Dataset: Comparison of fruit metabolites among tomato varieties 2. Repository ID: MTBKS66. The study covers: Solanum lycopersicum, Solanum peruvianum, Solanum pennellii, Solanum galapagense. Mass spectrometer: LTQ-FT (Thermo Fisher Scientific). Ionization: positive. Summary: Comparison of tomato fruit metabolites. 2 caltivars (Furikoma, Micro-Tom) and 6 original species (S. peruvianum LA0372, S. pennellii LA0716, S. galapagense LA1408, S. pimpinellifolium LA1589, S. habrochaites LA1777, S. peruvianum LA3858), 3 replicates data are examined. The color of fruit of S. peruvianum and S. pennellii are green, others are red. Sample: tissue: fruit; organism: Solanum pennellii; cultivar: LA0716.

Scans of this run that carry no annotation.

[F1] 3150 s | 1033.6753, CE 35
m/z,rel. int.
398.289,218
563.606,953
565.255,415
655.498,198
661.136,395
780.565,170
845.726,477
935.683,647
957.286,969
997.395,1000
1016.432,464

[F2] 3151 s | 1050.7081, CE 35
m/z,rel. int.
436.995,212
695.727,253
720.772,398
725.709,770
763.621,314
771.652,333
794.840,237
812.720,288
824.535,640
842.402,263
867.401,250
901.540,334
903.746,302
934.560,570
953.540,443
965.447,398
967.401,262
980.674,647
1005.743,250
1023.602,1000

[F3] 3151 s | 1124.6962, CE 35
m/z,rel. int.
995.619,83
1038.624,39
1062.627,21
1066.019,282
1066.675,1000
1067.586,42
1096.645,41
1106.637,304

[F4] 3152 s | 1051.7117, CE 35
m/z,rel. int.
458.261,560
710.178,1000
713.706,289
754.871,339
772.505,365
839.554,804
848.660,662
850.496,687
907.384,540
934.058,264
947.354,956
980.702,478
981.753,389
989.933,138
1033.796,219

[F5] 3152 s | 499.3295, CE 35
m/z,rel. int.
183.209,85
187.139,160
195.185,153
197.092,332
207.185,74
210.807,164
217.047,110
229.057,50
275.117,68
276.090,240
281.324,66
299.164,1000
321.195,143
332.159,114
333.280,260
336.904,80
357.056,209
369.334,69
370.979,76
379.835,121
380.696,106
397.181,725
399.835,81
409.065,58
411.157,826
423.456,74
424.443,58
426.397,61
440.815,55
456.031,89
458.289,76
461.102,201
466.667,42
481.355,120
482.273,145
490.936,85

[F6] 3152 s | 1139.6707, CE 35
m/z,rel. int.
1010.596,42
1053.523,28
1081.526,1000
1082.566,26
1111.541,23
1121.589,379

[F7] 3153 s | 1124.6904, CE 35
m/z,rel. int.
864.430,21
994.637,30
995.585,78
1038.611,40
1065.559,286
1066.556,1000
1067.521,43
1096.594,46
1105.669,74
1106.594,228

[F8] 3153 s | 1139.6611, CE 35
m/z,rel. int.
1010.533,31
1053.563,20
1081.523,1000
1082.459,39
1111.518,28
1121.601,380

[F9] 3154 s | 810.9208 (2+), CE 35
m/z,rel. int.
666.079,129
679.875,354
680.521,223
722.630,125
727.682,50
736.623,1000
788.151,210
793.164,80
793.991,24
994.444,46
1065.455,76
1066.496,37
1164.524,188
1165.571,77
1221.508,72
1222.553,45

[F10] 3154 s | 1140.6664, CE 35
m/z,rel. int.
1010.451,31
1011.578,45
1053.656,25
1054.629,30
1081.528,755
1082.536,1000
1111.634,20
1112.711,30
1121.599,279
1122.595,396

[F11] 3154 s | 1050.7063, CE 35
m/z,rel. int.
355.344,391
504.295,397
636.552,152
669.846,170
706.451,130
743.252,129
751.593,320
754.707,420
771.495,382
797.682,426
845.854,291
848.858,105
849.630,105
876.000,283
934.485,370
962.547,623
980.596,1000
1022.235,392
1023.755,190

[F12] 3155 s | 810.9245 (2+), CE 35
m/z,rel. int.
308.141,20
439.259,25
456.164,21
666.031,160
666.937,25
680.055,558
680.932,64
722.583,137
723.416,27
727.746,44
728.528,25
736.556,1000
737.503,131
788.053,215
788.936,44
793.180,68
793.851,40
801.658,21
994.427,43
995.338,21
1065.470,92
1066.493,33
1164.482,182
1165.538,117
1166.601,26
1221.514,68
1222.545,54

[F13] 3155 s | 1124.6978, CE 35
m/z,rel. int.
995.650,56
1038.678,35
1066.501,1000
1067.564,42
1096.707,34
1106.584,254

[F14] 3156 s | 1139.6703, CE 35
m/z,rel. int.
1010.479,53
1053.553,32
1081.531,1000
1082.633,40
1111.530,26
1121.643,402

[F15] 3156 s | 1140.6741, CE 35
m/z,rel. int.
1010.664,25
1011.564,37
1054.526,30
1081.577,474
1082.546,1000
1083.581,24
1112.606,24
1121.737,215
1122.602,359

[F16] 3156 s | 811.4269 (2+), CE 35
m/z,rel. int.
666.274,110
666.977,43
680.345,474
681.357,37
722.842,95
728.064,58
736.910,1000
737.893,45
788.260,112
788.946,82
793.403,30
794.130,73
994.340,21
995.400,28
1065.548,35
1066.509,52
1067.481,22
1164.397,69
1165.504,165
1166.481,41
1221.452,22
1222.537,69
1223.502,22

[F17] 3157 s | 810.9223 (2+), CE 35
m/z,rel. int.
308.290,30
439.255,25
456.197,27
665.903,115
666.508,104
671.127,22
679.817,329
680.601,415
722.620,164
723.531,21
728.007,89
736.372,1000
736.988,547
780.518,22
787.862,177
788.577,132
792.803,29
793.513,111
801.960,28
994.472,52
995.566,28
1065.367,86
1066.322,41
1164.479,222
1165.511,129
1221.500,72
1222.511,57
1223.394,21

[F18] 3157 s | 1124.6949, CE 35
m/z,rel. int.
994.638,20
995.612,64
1038.582,35
1065.721,178
1066.616,1000
1067.620,29
1096.516,39
1105.950,36
1106.671,231

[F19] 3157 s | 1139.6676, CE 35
m/z,rel. int.
914.453,21
1010.565,40
1053.528,23
1081.524,1000
1082.515,37
1111.589,24
1121.582,383

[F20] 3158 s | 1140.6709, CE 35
m/z,rel. int.
1011.530,43
1054.512,27
1081.694,283
1082.590,1000
1112.665,25
1121.967,151
1122.647,330

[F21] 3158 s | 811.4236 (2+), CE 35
m/z,rel. int.
308.110,25
421.232,22
665.745,21
666.492,146
671.698,30
680.224,477
680.908,178
722.402,24
723.072,153
728.035,95
736.793,1000
737.486,327
788.366,219
789.103,46
793.655,103
794.460,32
802.109,46
995.449,32
1065.475,46
1066.445,52
1067.497,27
1164.434,84
1165.476,200
1166.435,68
1221.566,32
1222.579,75
1223.619,21

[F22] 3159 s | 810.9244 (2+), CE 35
m/z,rel. int.
308.179,21
665.821,78
666.613,58
671.718,25
679.756,304
680.461,252
722.304,47
723.089,88
727.613,51
736.535,1000
737.396,68
787.773,102
788.496,98
792.840,29
793.520,70
801.666,22
994.461,30
1065.404,73
1066.371,33
1164.502,146
1165.535,86
1166.626,20
1221.494,64
1222.559,39

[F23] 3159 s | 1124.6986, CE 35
m/z,rel. int.
864.531,25
994.816,30
995.729,68
1038.626,47
1062.647,21
1066.032,261
1066.677,1000
1067.670,46
1096.699,44
1106.591,276

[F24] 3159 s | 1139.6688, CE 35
m/z,rel. int.
1010.485,38
1053.626,31
1081.585,1000
1082.595,39
1111.569,26
1121.607,412

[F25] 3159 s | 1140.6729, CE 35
m/z,rel. int.
1010.439,26
1011.584,45
1054.592,31
1081.721,572
1082.634,1000
1112.605,32
1121.595,165
1122.563,460

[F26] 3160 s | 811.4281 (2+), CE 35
m/z,rel. int.
308.293,22
456.323,27
538.320,20
666.186,140
667.008,37
680.384,667
681.372,37
722.371,36
723.067,188
728.278,66
736.803,1000
737.440,298
788.324,190
789.030,119
793.630,115
794.443,66
801.888,47
994.497,38
995.535,44
1065.577,62
1066.592,83
1067.494,27
1164.474,113
1165.527,204
1166.694,53
1221.624,40
1222.515,100
1223.621,33

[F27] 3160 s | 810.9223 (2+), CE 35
m/z,rel. int.
308.240,25
538.299,20
665.835,90
666.644,73
679.780,264
680.464,251
722.426,84
723.093,62
727.616,57
736.581,1000
737.439,74
787.783,130
788.635,91
793.451,91
801.595,29
994.392,48
1065.465,73
1066.454,44
1164.581,144
1165.518,85
1221.437,83
1222.505,47

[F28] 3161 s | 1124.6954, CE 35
m/z,rel. int.
994.568,24
995.546,77
1038.679,47
1065.777,325
1066.641,1000
1067.694,48
1096.631,33
1105.830,69
1106.662,257

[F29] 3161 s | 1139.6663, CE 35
m/z,rel. int.
1010.487,51
1053.546,33
1081.523,1000
1082.606,38
1111.571,25
1121.568,390

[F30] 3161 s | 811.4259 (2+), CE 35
m/z,rel. int.
308.160,46
666.266,180
666.971,25
671.166,21
680.238,476
680.993,143
722.830,115
723.608,33
727.875,45
728.516,36
736.790,1000
737.486,366
788.515,236
793.767,125
794.604,25
802.066,41
994.430,33
995.479,40
1065.442,41
1066.490,73
1164.488,83
1165.463,185
1166.436,62
1221.567,36
1222.594,86
1223.548,24

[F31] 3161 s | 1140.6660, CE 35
m/z,rel. int.
1011.652,37
1082.505,1000
1083.594,26
1112.532,29
1122.523,366

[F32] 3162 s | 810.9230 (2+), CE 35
m/z,rel. int.
308.180,24
456.305,22
666.089,131
680.055,536
680.907,74
722.621,152
723.414,33
727.222,23
727.980,53
736.554,1000
737.407,99
788.074,182
792.750,42
793.539,58
801.690,48
994.379,49
1065.454,89
1066.505,37
1164.500,183
1165.531,84
1221.523,71
1222.513,39

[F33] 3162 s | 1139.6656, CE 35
m/z,rel. int.
1010.487,48
1053.515,32
1081.557,1000
1082.622,35
1111.612,24
1121.627,388

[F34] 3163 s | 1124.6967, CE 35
m/z,rel. int.
864.448,30
995.608,90
1038.515,52
1066.052,312
1066.659,1000
1067.583,41
1096.651,63
1106.599,336

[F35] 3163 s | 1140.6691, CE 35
m/z,rel. int.
1010.566,35
1011.478,37
1053.567,21
1054.633,32
1081.548,917
1082.530,1000
1083.516,22
1111.773,29
1112.661,21
1121.557,356
1122.572,398

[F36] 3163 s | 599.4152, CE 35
m/z,rel. int.
181.076,79
195.132,141
209.242,97
221.099,891
223.075,189
235.262,75
247.092,144
249.095,112
251.267,110
273.247,112
275.089,176
277.264,83
285.309,102
287.230,76
299.331,216
303.344,101
313.352,182
319.396,83
359.369,101
365.283,167
375.332,154
377.192,194
387.369,284
391.358,469
401.444,75
413.394,206
419.315,254
431.295,253
441.298,82
443.213,143
507.394,574
525.279,157
541.475,79
543.311,260
563.421,117
581.514,1000

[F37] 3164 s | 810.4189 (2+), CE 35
m/z,rel. int.
308.312,21
538.100,20
665.767,84
666.567,52
679.997,460
680.915,76
722.526,114
727.646,42
728.507,22
736.557,1000
737.409,108
788.170,203
792.973,29
793.590,55
801.554,20
994.370,33
1065.515,77
1066.530,37
1164.490,164
1165.516,98
1221.587,79
1222.542,33

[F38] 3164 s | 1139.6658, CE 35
m/z,rel. int.
1010.478,42
1053.566,34
1081.579,1000
1082.549,33
1111.602,29
1121.538,388

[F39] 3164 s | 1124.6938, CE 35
m/z,rel. int.
864.383,21
994.647,36
995.543,68
1038.651,33
1065.657,355
1066.616,1000
1067.566,33
1096.706,38
1105.796,89
1106.617,248

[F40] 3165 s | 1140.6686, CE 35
m/z,rel. int.
1010.555,45
1011.585,34
1053.547,26
1054.587,28
1081.613,1000
1082.582,950
1111.471,26
1112.514,31
1121.618,349
1122.571,391
